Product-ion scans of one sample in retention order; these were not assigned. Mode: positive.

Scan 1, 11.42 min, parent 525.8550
[89.059|9 102.093|5 114.930|13 133.087|41 147.012|6 156.095|6 199.026|5 256.272|6 257.037|9 273.041|5 273.173|6 284.267|11 297.284|6 303.180|8 309.223|10 311.896|5 328.219|9 328.934|10 393.883|5 403.160|7 413.134|9 450.254|28 470.296|6 478.364|5 485.259|6 491.784|6 509.282|7 509.369|6 525.862|100]

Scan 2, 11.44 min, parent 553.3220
[81.073|55 213.164|45 309.264|45 309.273|48 346.250|50 360.339|100 383.162|45 385.171|60 401.730|70 417.329|47 445.103|65 483.470|52 490.226|45 496.287|47 506.293|52 553.315|45]

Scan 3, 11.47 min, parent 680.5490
[101.077|61 212.184|93 236.089|41 277.119|100 293.029|48 310.235|52 366.191|59 413.693|45 426.911|50 467.281|45 479.153|43 498.302|45 527.308|45 573.708|48 639.292|57 640.956|45 662.364|52 662.495|68]

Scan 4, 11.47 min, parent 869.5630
[301.276|20 380.880|28 461.286|23 513.205|26 617.556|28 651.933|39 683.767|20 739.890|24 755.982|50 828.655|49 869.555|100]

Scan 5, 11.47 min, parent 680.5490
[153.028|48 259.036|50 300.163|42 350.116|36 393.219|48 422.061|38 525.443|56 556.185|54 571.167|36 593.913|38 664.373|100]

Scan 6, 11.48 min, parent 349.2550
[135.126|5 136.128|8 157.128|5 157.138|5 177.163|5 185.130|100 186.132|8 267.208|76 268.212|12 332.244|4]

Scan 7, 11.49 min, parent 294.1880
[69.069|21 85.063|14 92.058|16 95.047|15 99.086|14 117.085|23 133.065|12 135.115|25 135.125|16 137.036|12 143.094|23 163.141|12 164.068|16 169.103|52 170.100|17 171.120|18 173.139|34 179.054|18 194.095|15 208.110|15 222.115|16 224.110|12 224.151|12 225.101|16 226.007|15 233.131|12 236.149|14 237.107|12 237.147|13 239.067|16 239.158|13 247.152|19 250.130|14 253.052|15 253.939|15 294.190|100]

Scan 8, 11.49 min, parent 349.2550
[114.128|19 149.043|5 157.134|15 158.134|4 185.123|30 185.133|100 186.123|8 186.137|16 207.109|7 213.141|4 267.210|89 268.213|13]

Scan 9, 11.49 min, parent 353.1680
[123.116|5 129.086|4 149.140|8 151.071|5 158.066|12 159.003|10 171.074|5 173.074|7 181.104|5 193.125|4 197.101|6 198.056|10 208.987|4 225.068|5 225.127|5 226.175|8 241.069|10 253.111|5 254.117|11 254.859|4 263.168|8 264.094|5 265.111|13 266.995|9 268.122|4 273.114|4 293.133|15 293.190|5 294.140|11 305.203|4 307.142|4 308.146|5 312.160|10 322.171|5 336.195|100 337.190|27]

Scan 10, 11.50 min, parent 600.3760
[107.965|37 133.088|37 134.093|27 167.074|36 177.106|28 203.057|33 251.118|46 278.221|30 295.194|27 321.194|30 335.250|63 336.227|27 426.966|37 430.289|100 439.770|27 455.223|27 455.338|42 476.711|28 484.962|42 497.881|37 509.346|31 514.160|31 518.026|36 533.335|28 540.444|27 547.325|27 547.465|36 548.993|34 549.351|39 560.277|39 563.355|42 585.594|49 596.130|30]

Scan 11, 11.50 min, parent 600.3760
[89.061|48 118.097|41 133.086|41 151.096|35 189.155|39 223.139|61 224.089|48 241.173|72 288.184|78 334.751|37 362.256|33 387.248|87 438.267|37 439.763|39 447.300|50 455.265|37 461.317|37 476.969|46 494.968|44 498.308|37 528.672|48 540.340|94 541.281|44 549.322|37 560.367|46 577.312|57 578.993|46 583.303|100 589.598|41]

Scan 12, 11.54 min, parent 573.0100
[103.053|69 116.049|56 144.075|69 147.095|58 173.160|50 219.764|56 245.074|50 265.163|89 347.007|100 370.103|64 373.217|56 376.190|53 396.127|53 407.348|50 414.688|58 435.337|53 436.780|67 442.188|61 448.364|61 448.783|50 491.212|67 514.363|50]

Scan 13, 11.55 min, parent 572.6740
[80.947|26 83.086|29 85.108|29 147.099|27 147.123|100 176.024|30 177.135|42 237.145|26 291.128|51 309.148|27 309.184|27 325.251|25 331.094|27 365.112|27 371.248|29 373.163|27 415.270|25 425.296|34 467.361|33 487.153|45 498.437|34 510.309|25 527.311|33 532.220|26]

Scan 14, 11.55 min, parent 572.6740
[119.087|51 158.100|49 178.115|57 189.179|100 258.041|51 258.133|65 325.017|49 333.254|54 343.020|59 363.124|68 410.274|49 443.285|70 452.175|68 453.229|73 460.320|100 487.328|65 492.314|62 514.044|49 514.326|76 524.791|65 530.174|73 532.376|49 553.684|49 554.633|89 564.384|78]

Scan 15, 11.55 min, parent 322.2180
[122.036|40 144.070|56 149.020|32 153.128|56 163.071|49 171.110|44 193.122|53 210.099|40 215.098|35 219.000|35 222.046|37 235.091|42 237.060|32 237.107|32 239.142|39 241.040|79 251.159|37 252.140|40 264.134|35 266.153|33 270.863|98 280.117|39 281.060|32 281.102|35 282.255|32 306.212|35 322.217|100]

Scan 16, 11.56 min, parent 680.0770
[223.900|34 249.882|35 293.146|43 310.229|32 368.311|45 410.256|32 417.333|32 464.860|29 466.265|32 476.758|29 581.446|38 622.465|37 634.953|32 640.207|29 680.074|100]

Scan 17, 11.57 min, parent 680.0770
[112.901|44 131.083|40 158.088|40 159.148|100 161.081|77 247.128|69 341.185|76 341.195|42 361.273|42 429.363|37 442.288|37 489.336|60 493.171|46 507.219|50 510.300|48 516.261|52 539.352|71 591.341|54 617.459|52 639.294|56 645.420|56]

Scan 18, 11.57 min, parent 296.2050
[67.057|100 93.075|44 106.070|34 109.066|34 119.047|31 137.056|31 137.132|37 140.000|32 151.005|34 158.063|36 169.012|41 170.109|31 171.112|75 180.077|37 185.101|51 197.126|31 197.142|58 197.887|36 201.122|34 215.104|34 218.049|31 223.117|31 226.132|51 240.117|92 255.226|42 255.235|32 256.264|31 281.088|37 281.124|64 283.030|97]

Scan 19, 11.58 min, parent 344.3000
[97.096|25 123.048|36 148.118|29 156.092|27 163.145|37 174.136|30 199.047|43 203.095|28 203.163|28 204.082|23 210.147|32 215.207|24 216.171|25 221.127|24 228.079|23 232.133|39 241.126|27 245.090|27 271.193|24 283.119|30 283.285|25 303.233|24 313.182|24 315.177|27 326.148|27 326.259|27 344.304|100]

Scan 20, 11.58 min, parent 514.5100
[161.806|47 216.111|41 246.107|39 251.951|39 256.269|47 266.136|51 268.051|51 335.191|45 355.132|100 398.266|57 423.468|37 433.077|37 448.803|37 453.361|69 455.273|63 473.299|61 474.298|47]

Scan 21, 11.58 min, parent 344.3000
[82.929|8 133.103|11 137.094|10 139.039|8 162.066|8 164.142|17 202.994|19 203.071|8 203.100|9 210.135|14 219.191|11 229.111|10 243.169|8 245.134|12 248.118|10 257.140|8 259.152|8 262.040|9 273.208|9 285.187|12 302.261|21 314.193|15 326.292|8 344.297|100]

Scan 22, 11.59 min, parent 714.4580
[115.073|60 232.157|29 301.177|52 302.204|35 435.394|43 462.314|68 465.914|36 490.350|38 493.330|29 532.878|52 534.970|32 600.208|56 617.355|30 620.232|35 633.011|35 640.443|33 651.051|29 652.414|40 655.421|49 661.468|32 669.439|30 677.381|30 678.374|29 707.292|29 710.410|100]

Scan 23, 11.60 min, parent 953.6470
[145.130|6 215.152|19 235.063|7 335.165|8 367.213|8 412.029|8 467.145|10 602.262|6 616.318|7 665.414|7 701.951|16 764.466|7 786.898|6 849.017|6 874.767|6 880.545|7 886.574|5 900.301|6 953.639|100]

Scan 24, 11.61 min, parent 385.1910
[69.073|64 81.072|38 84.079|74 91.054|40 91.061|83 93.072|53 109.098|38 113.065|49 129.106|43 137.045|43 153.097|40 156.114|55 161.014|53 165.088|38 191.098|53 195.116|47 203.024|40 213.079|49 213.174|47 223.028|100 225.080|38 229.203|64 251.143|53 259.206|38 269.220|42 274.124|40 288.193|43 293.174|74 299.271|47 313.217|47 324.234|47 335.288|62 345.227|53 358.270|47 367.321|40 367.346|43]

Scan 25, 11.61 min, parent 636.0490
[90.977|45 168.109|53 174.107|100 174.120|50 179.115|50 309.847|45 310.131|53 313.174|83 339.268|45 349.123|90 353.218|75 363.201|58 415.813|50 425.238|45 501.838|60 513.920|50 543.728|48 554.660|60 554.961|80 555.270|60 557.405|53 576.255|68 581.229|45 591.224|55 595.354|93 595.425|45 596.166|50 596.302|75 608.372|60 610.341|45 610.587|55 618.340|45 619.377|63 619.484|63]

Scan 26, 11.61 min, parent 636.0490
[133.075|52 203.059|62 227.192|42 256.826|56 299.114|44 310.256|40 335.256|100 367.142|62 395.079|50 421.259|40 456.941|48 460.231|50 506.282|40 535.823|40 538.508|46 551.331|52 589.131|40 590.277|38 595.355|69 596.294|38 607.709|54 619.372|38 630.251|56]

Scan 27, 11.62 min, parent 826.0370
[427.209|5 516.258|4 553.191|4 562.817|6 600.108|5 654.379|4 690.937|4 690.957|4 741.529|4 769.461|6 809.442|4 817.492|4 826.043|100]

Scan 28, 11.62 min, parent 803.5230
[116.083|8 184.074|9 189.146|7 277.217|7 357.899|8 407.235|7 422.323|11 506.457|5 519.578|7 544.196|6 563.073|14 594.948|6 639.178|8 649.875|7 753.454|6 786.358|6 803.513|100]

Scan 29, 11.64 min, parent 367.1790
[93.068|24 123.041|24 177.129|23 179.053|60 185.135|20 186.135|27 196.103|24 209.082|25 209.114|21 225.073|19 228.062|55 232.905|28 241.071|24 249.111|20 250.111|19 254.870|19 265.026|22 266.019|32 266.105|24 267.003|29 268.129|22 279.102|23 279.123|100 281.049|20 282.054|19 293.134|20 293.150|43 307.155|40 311.206|26 321.168|40 327.273|22 340.188|19 350.181|20 350.198|44 350.217|56 351.215|21]

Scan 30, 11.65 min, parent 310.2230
[95.082|45 95.090|45 96.918|45 97.103|45 98.972|86 124.986|43 157.109|48 158.057|60 158.098|64 176.110|48 179.069|50 186.121|43 190.176|76 200.196|43 213.889|48 215.100|48 238.160|43 270.279|100 274.165|43 281.185|64 292.204|43 294.218|57]

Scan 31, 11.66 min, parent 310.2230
[57.073|94 83.085|43 109.098|36 119.092|34 129.075|55 159.117|45 163.139|43 165.075|47 170.090|36 175.107|40 179.102|34 191.054|38 211.114|34 212.132|70 215.152|34 225.142|45 226.154|36 227.110|87 240.180|36 242.170|77 253.186|34 254.095|43 263.119|100 266.956|34 270.278|53 280.173|42 283.904|75 296.144|34]

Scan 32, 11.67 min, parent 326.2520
[81.072|24 85.028|23 89.059|29 99.110|27 109.070|27 109.104|37 115.970|32 137.132|33 143.013|23 151.090|22 172.113|32 174.860|22 181.106|37 185.117|22 202.847|23 229.232|23 234.119|29 235.122|22 241.142|40 244.174|22 268.121|22 270.164|22 271.153|26 280.121|39 285.095|100 285.110|29 308.242|62 309.170|29 326.255|77]

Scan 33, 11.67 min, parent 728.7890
[64.976|12 185.119|12 244.000|13 281.050|13 312.195|19 325.078|45 343.244|21 434.234|15 545.746|12 602.952|13 646.991|17 669.364|13 685.410|14 689.432|15 706.892|20 709.786|13 728.793|100]

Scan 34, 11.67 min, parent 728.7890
[95.049|45 181.113|61 257.149|45 294.227|45 325.185|45 354.229|57 365.814|43 402.253|52 475.757|41 478.254|68 548.804|55 567.098|48 616.732|84 642.894|64 646.298|45 670.327|41 693.394|45 699.407|66 719.945|100]

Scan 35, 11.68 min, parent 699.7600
[80.950|26 267.142|26 352.268|29 357.203|75 377.951|28 386.222|26 389.226|37 401.393|29 411.052|100 427.281|28 536.639|49 546.492|26 557.025|32 562.895|26 577.862|60 587.310|31 598.679|31 600.869|29 632.135|29 632.414|26 633.429|56 647.270|47 697.415|34]

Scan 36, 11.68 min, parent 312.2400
[81.072|24 146.107|21 173.125|25 184.120|39 185.094|29 191.021|21 197.149|38 203.065|25 203.099|39 213.118|21 214.126|25 224.097|27 226.159|24 229.244|35 238.156|26 239.807|21 269.125|28 271.186|22 294.215|49 294.233|100 296.148|33]

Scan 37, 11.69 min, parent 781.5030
[159.138|4 227.123|5 304.165|5 332.991|7 341.253|6 373.107|12 415.240|7 420.963|7 429.189|6 449.261|5 457.374|4 466.695|9 500.270|5 504.164|5 598.559|4 637.116|5 734.480|5 736.657|5 741.464|4 747.874|6 781.511|100]

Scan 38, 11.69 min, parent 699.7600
[117.091|33 133.084|37 147.099|33 171.096|30 276.213|78 291.112|48 332.240|42 356.819|50 381.975|33 389.151|35 390.014|33 447.237|42 461.279|32 487.993|38 539.271|50 550.280|40 550.812|45 624.150|43 631.455|32 632.422|32 632.443|100 641.138|37 654.351|30 654.728|55 668.367|33]

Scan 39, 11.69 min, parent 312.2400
[57.069|26 113.026|30 141.979|30 157.002|36 170.096|59 180.093|43 182.105|39 185.122|31 186.127|30 187.039|49 198.126|34 200.138|26 201.024|33 212.987|26 217.103|34 226.161|31 227.173|54 237.156|100 253.098|36 255.185|34 256.121|29 257.104|40 267.091|31 268.135|29 272.213|30 276.171|33 277.141|26 294.216|60 312.242|54]

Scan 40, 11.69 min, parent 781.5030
[115.076|4 137.073|5 137.130|5 253.075|4 359.318|4 388.286|5 473.261|4 597.499|4 600.973|4 621.377|4 641.509|4 649.988|5 660.378|5 681.048|7 699.761|6 711.405|4 731.569|4 738.168|4 770.897|5 781.510|100]

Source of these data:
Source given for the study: cover crops
Preparation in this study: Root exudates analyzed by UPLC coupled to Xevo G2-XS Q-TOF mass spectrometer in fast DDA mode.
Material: root exudate
Data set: CoverCrop RootExudates LCMS/MS DDA
